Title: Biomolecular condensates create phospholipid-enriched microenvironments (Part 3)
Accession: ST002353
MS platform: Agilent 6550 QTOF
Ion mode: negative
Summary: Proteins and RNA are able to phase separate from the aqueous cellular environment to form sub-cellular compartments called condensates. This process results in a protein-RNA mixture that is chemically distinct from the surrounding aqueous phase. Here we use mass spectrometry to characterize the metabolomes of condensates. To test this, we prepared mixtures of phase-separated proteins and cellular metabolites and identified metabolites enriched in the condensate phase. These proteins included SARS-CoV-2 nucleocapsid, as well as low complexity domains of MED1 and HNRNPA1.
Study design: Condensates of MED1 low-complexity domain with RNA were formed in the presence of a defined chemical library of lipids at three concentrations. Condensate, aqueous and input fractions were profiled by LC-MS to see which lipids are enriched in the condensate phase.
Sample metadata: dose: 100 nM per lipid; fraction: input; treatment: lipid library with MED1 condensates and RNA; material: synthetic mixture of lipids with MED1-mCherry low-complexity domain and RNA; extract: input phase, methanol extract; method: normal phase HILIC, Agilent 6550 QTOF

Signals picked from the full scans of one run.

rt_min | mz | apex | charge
2.40 | 214.145 | 2.0e4 | -
2.42 | 261.135 | 2.5e4 | -
2.42 | 404.068 | 2.2e4 | -
2.42 | 193.980 | 1.9e4 | -
2.42 | 433.219 | 1.9e4 | -
2.42 | 275.125 | 1.5e4 | -
2.42 | 327.254 | 1.5e4 | -
2.42 | 214.030 | 1.5e4 | -
2.42 | 371.164 | 1.4e4 | -
2.43 | 212.033 | 3.6e4 | -
2.43 | 393.277 | 1.6e4 | -
2.46 | 138.924 | 1.7e4 | -
2.48 | 153.006 | 3.0e4 | -
2.48 | 460.027 | 2.2e4 | -
2.48 | 72.943 | 1.8e4 | -
2.50 | 417.066 | 1.7e4 | -
2.51 | 129.015 | 3.7e4 | -
2.51 | 87.973 | 3.0e4 | -
2.51 | 82.962 | 2.9e4 | -
2.51 | 204.995 | 1.9e4 | -
2.53 | 315.167 | 3.6e4 | -
2.55 | 70.946 | 2.5e4 | -
2.55 | 534.003 | 1.5e4 | -
2.55 | 125.947 | 1.1e4 | -
2.56 | 262.140 | 2.7e4 | -
2.56 | 123.950 | 1.2e4 | -
2.56 | 414.031 | 1.1e4 | -
2.56 | 536.003 | 8.8e3 | -
2.58 | 743.053 | 8.9e3 | -
2.60 | 132.869 | 2.4e4 | -
2.60 | 573.044 | 9.4e3 | -
2.61 | 119.036 | 2.3e4 | -
2.61 | 226.109 | 8.3e3 | -
2.63 | 595.052 | 3.6e4 | 1
2.63 | 512.060 | 3.2e4 | -
2.63 | 514.056 | 2.3e4 | -
2.63 | 330.164 | 1.2e4 | -
2.63 | 810.565 | 1.1e4 | 1
2.63 | 513.053 | 9.2e3 | -
2.63 | 179.056 | 7.9e3 | -
2.63 | 300.043 | 7.1e3 | -
2.65 | 259.096 | 1.7e4 | -
2.65 | 483.050 | 1.2e4 | -
2.65 | 327.146 | 1.1e4 | -
2.65 | 667.057 | 1.1e4 | -
2.65 | 397.021 | 1.0e4 | -
2.65 | 579.053 | 9.7e3 | -
2.65 | 251.176 | 9.0e3 | -
2.65 | 241.575 | 8.7e3 | -
2.65 | 399.018 | 8.6e3 | -
2.65 | 272.106 | 8.4e3 | -
2.65 | 603.052 | 8.1e3 | -
2.65 | 310.174 | 7.7e3 | -
2.65 | 437.031 | 6.6e3 | -
2.66 | 802.089 | 1.9e4 | -
2.66 | 72.993 | 1.4e4 | -
2.66 | 189.039 | 1.0e4 | -
2.66 | 161.021 | 9.8e3 | -
2.66 | 177.041 | 9.7e3 | -
2.66 | 432.224 | 9.2e3 | -
2.66 | 574.183 | 8.8e3 | -
2.66 | 353.210 | 8.2e3 | -
2.66 | 298.945 | 7.6e3 | -
2.66 | 139.014 | 7.4e3 | -
2.66 | 423.016 | 7.0e3 | -
2.66 | 400.018 | 6.8e3 | -
2.66 | 708.077 | 6.0e3 | -
2.68 | 218.009 | 2.8e4 | -
2.68 | 153.005 | 1.7e4 | -
2.68 | 220.007 | 1.4e4 | -
2.68 | 347.147 | 1.2e4 | -
2.68 | 206.017 | 8.1e3 | -
2.68 | 155.010 | 7.8e3 | -
2.68 | 309.001 | 7.2e3 | -
2.70 | 266.030 | 8.6e3 | -
2.70 | 143.009 | 8.5e3 | -
2.71 | 162.986 | 1.5e4 | -
2.71 | 955.973 | 1.1e4 | -
2.73 | 577.106 | 1.5e4 | -
2.75 | 96.923 | 2.2e4 | -
2.78 | 427.031 | 4.0e4 | -
2.78 | 495.151 | 3.2e4 | -
2.78 | 148.062 | 3.0e4 | -
2.78 | 544.030 | 2.5e4 | -
2.80 | 285.002 | 4.0e4 | -
2.80 | 328.985 | 3.4e4 | -
2.80 | 170.008 | 2.9e4 | -
2.81 | 235.002 | 4.0e4 | -
2.81 | 130.993 | 3.0e4 | -
2.83 | 170.992 | 2.4e4 | -
2.85 | 389.049 | 2.5e4 | -
2.86 | 132.954 | 2.8e4 | -
2.86 | 267.013 | 2.3e4 | -
2.90 | 207.139 | 2.0e4 | -
2.93 | 535.060 | 4.0e4 | -
2.93 | 100.004 | 2.5e4 | -
2.94 | 242.976 | 3.9e4 | -
2.94 | 215.032 | 3.6e4 | -
2.94 | 252.015 | 2.7e4 | -
2.96 | 480.057 | 3.4e4 | -
